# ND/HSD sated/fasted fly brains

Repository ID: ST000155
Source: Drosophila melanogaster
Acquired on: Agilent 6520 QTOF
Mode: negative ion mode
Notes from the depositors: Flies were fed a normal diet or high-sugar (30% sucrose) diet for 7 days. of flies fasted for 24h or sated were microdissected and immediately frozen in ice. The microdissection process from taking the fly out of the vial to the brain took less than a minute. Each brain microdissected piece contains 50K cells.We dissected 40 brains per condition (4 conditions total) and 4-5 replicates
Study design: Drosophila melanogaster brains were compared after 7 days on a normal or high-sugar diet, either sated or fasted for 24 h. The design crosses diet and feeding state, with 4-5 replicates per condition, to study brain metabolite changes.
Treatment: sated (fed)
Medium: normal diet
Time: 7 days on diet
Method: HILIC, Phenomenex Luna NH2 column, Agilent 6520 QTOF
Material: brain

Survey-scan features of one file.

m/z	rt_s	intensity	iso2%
214.917	1309	1.3e3	-
415.876	1309	7.0e2	-
1030.017	1310	6.7e2	-
212.911	1312	9.0e2	-
442.869	1312	8.3e2	-
638.784	1314	1.1e3	-
212.917	1314	7.6e2	-
252.923	1315	9.3e2	-
306.076	1315	7.8e2	-
321.221	1316	1.1e3	-
150.940	1317	8.7e2	-
612.791	1317	7.4e2	-
285.049	1317	7.1e2	-
379.986	1317	6.7e2	-
312.897	1318	1.8e3	-
441.870	1318	7.9e2	-
364.890	1319	9.2e2	-
371.868	1320	9.3e2	-
343.996	1320	9.0e2	-
329.028	1320	7.0e2	-
456.972	1321	1.1e3	-
176.932	1324	1.3e3	-
233.044	1324	6.6e2	-
413.871	1326	1.0e3	-
212.912	1326	9.6e2	-
458.832	1327	7.1e2	-
324.933	1327	7.0e2	-
254.956	1327	7.0e2	-
176.980	1328	7.8e2	-
227.943	1329	1.5e3	-
497.897	1329	8.5e2	-
78.960	1330	1.7e3	-
149.968	1330	1.5e3	-
354.855	1330	9.6e2	-
580.815	1330	9.5e2	-
248.023	1330	7.5e2	-
325.931	1330	7.4e2	-
227.947	1331	1.6e3	-
138.939	1331	1.4e3	-
287.911	1331	7.9e2	-
479.886	1332	1.8e3	-
214.912	1332	1.6e3	-
254.908	1333	1.3e3	-
350.852	1333	7.4e2	-
691.975	1336	1.1e3	-
98.953	1337	1.2e3	-
637.791	1337	6.8e2	-
196.910	1338	1.2e3	-
431.834	1338	7.1e2	-
252.924	1339	1.2e3	-
372.973	1339	8.3e2	-
366.887	1339	7.4e2	-
1000.924	1340	1.0e3	-
432.832	1340	8.1e2	-
596.800	1340	7.4e2	-
176.045	1341	1.0e3	-
137.937	1342	1.2e3	-
364.889	1342	1.2e3	-
248.970	1342	7.6e2	-
1030.013	1343	1.3e3	-
353.858	1343	1.1e3	-
141.017	1343	1.0e3	-
983.997	1343	8.7e2	-
612.788	1343	8.2e2	-
596.815	1343	7.3e2	-
288.910	1344	2.1e3	-
272.881	1344	1.5e3	-
114.926	1344	1.4e3	-
121.129	1344	1.2e3	-
155.061	1344	1.1e3	-
198.953	1344	9.9e2	-
306.075	1344	8.3e2	-
317.893	1344	6.6e2	-
176.930	1345	1.7e3	-
157.124	1345	1.6e3	-
176.981	1345	1.2e3	-
121.130	1345	1.2e3	-
354.853	1345	1.1e3	-
456.964	1345	9.9e2	-
343.995	1346	2.0e3	-
358.880	1346	1.3e3	-
415.873	1346	1.2e3	-
150.938	1346	1.2e3	-
174.057	1347	6.7e2	-
306.078	1348	7.1e2	-
354.858	1349	1.1e3	-
329.029	1349	7.2e2	-
196.904	1350	1.2e3	-
413.868	1351	1.0e3	-
254.958	1351	8.4e2	-
377.990	1351	7.0e2	-
143.106	1352	8.4e2	-
260.919	1353	1.2e3	-
276.878	1353	8.7e2	-
442.869	1354	8.7e2	-
254.962	1355	6.9e2	-
212.914	1356	1.2e3	-
157.125	1357	1.1e3	-
441.872	1358	1.2e3	-
691.982	1358	9.0e2	-
760.767	1358	7.6e2	-
439.875	1360	1.5e3	-
134.971	1360	1.4e3	-
318.888	1360	1.4e3	-
390.867	1360	1.1e3	-
314.896	1360	1.1e3	-
165.136	1360	9.1e2	-
208.069	1360	8.8e2	-
152.933	1360	7.2e2	-
640.781	1360	7.0e2	-
594.776	1361	1.4e3	-
440.038	1361	1.4e3	-
254.907	1361	1.3e3	-
252.924	1361	1.3e3	-
186.978	1361	1.0e3	-
94.981	1361	7.9e2	-
167.024	1361	7.5e2	-
157.123	1362	1.8e3	-
196.907	1362	1.6e3	-
1002.922	1362	1.3e3	-
983.996	1362	8.2e2	-
275.879	1362	8.2e2	-
734.771	1362	7.7e2	-
374.853	1363	1.2e3	-
519.019	1363	7.3e2	-
478.832	1363	6.8e2	-
427.023	1364	7.4e2	-
682.789	1365	9.8e2	-
287.911	1365	7.5e2	-
372.863	1366	1.5e3	-
458.829	1366	1.5e3	-
143.109	1366	7.7e2	-
533.812	1367	1.6e3	-
138.939	1367	1.3e3	-
186.975	1367	1.1e3	-
353.854	1368	9.9e2	-
255.233	1368	9.8e2	-
432.830	1368	8.6e2	-
339.897	1368	8.6e2	-
518.035	1371	7.1e2	-
413.857	1373	1.0e3	-
150.938	1373	7.4e2	-
379.908	1373	7.3e2	-
517.036	1374	1.9e3	-
254.955	1376	7.9e2	-
1000.923	1377	1.0e3	-
477.839	1377	1.0e3	-
276.879	1377	7.3e2	-
343.072	1378	1.7e3	-
354.857	1378	1.1e3	-
155.062	1378	9.4e2	-
306.075	1378	7.8e2	-
413.825	1379	1.1e3	-
657.792	1379	9.1e2	-
622.823	1379	7.4e2	-
593.777	1380	6.9e2	-
371.868	1381	1.0e3	-
260.920	1381	1.0e3	-
150.941	1381	9.3e2	-
499.843	1381	8.3e2	-
595.787	1382	9.7e2	-
255.234	1383	8.5e2	-
152.933	1383	7.1e2	-
416.871	1384	1.1e3	-
141.016	1384	7.3e2	-
880.022	1385	1.7e3	-
343.997	1385	1.5e3	-
176.932	1385	1.2e3	-
691.976	1385	8.9e2	-
345.008	1385	8.6e2	-
314.896	1386	8.9e2	-
252.921	1388	9.2e2	-
270.932	1390	8.3e2	-
338.983	1390	7.7e2	-
176.932	1391	1.3e3	-
413.824	1391	1.0e3	-
413.873	1391	9.4e2	-
622.817	1391	9.0e2	-
416.874	1391	8.2e2	-
332.892	1391	6.8e2	-
415.875	1392	1.4e3	-
374.851	1392	8.2e2	-
390.869	1393	9.1e2	-
287.912	1393	7.0e2	-
374.857	1394	1.0e3	-
317.892	1396	7.2e2	-
253.017	1396	6.9e2	-
956.971	1397	8.1e2	-
314.892	1398	9.8e2	-
554.815	1398	7.8e2	-
196.905	1401	9.3e2	-
275.882	1401	7.2e2	-
462.067	1403	1.2e3	-
520.847	1404	1.1e3	-
314.896	1405	1.1e3	-
176.930	1406	1.4e3	-
596.809	1406	1.1e3	-
478.834	1406	6.8e2	-
354.852	1407	1.0e3	-
176.982	1407	7.3e2	-
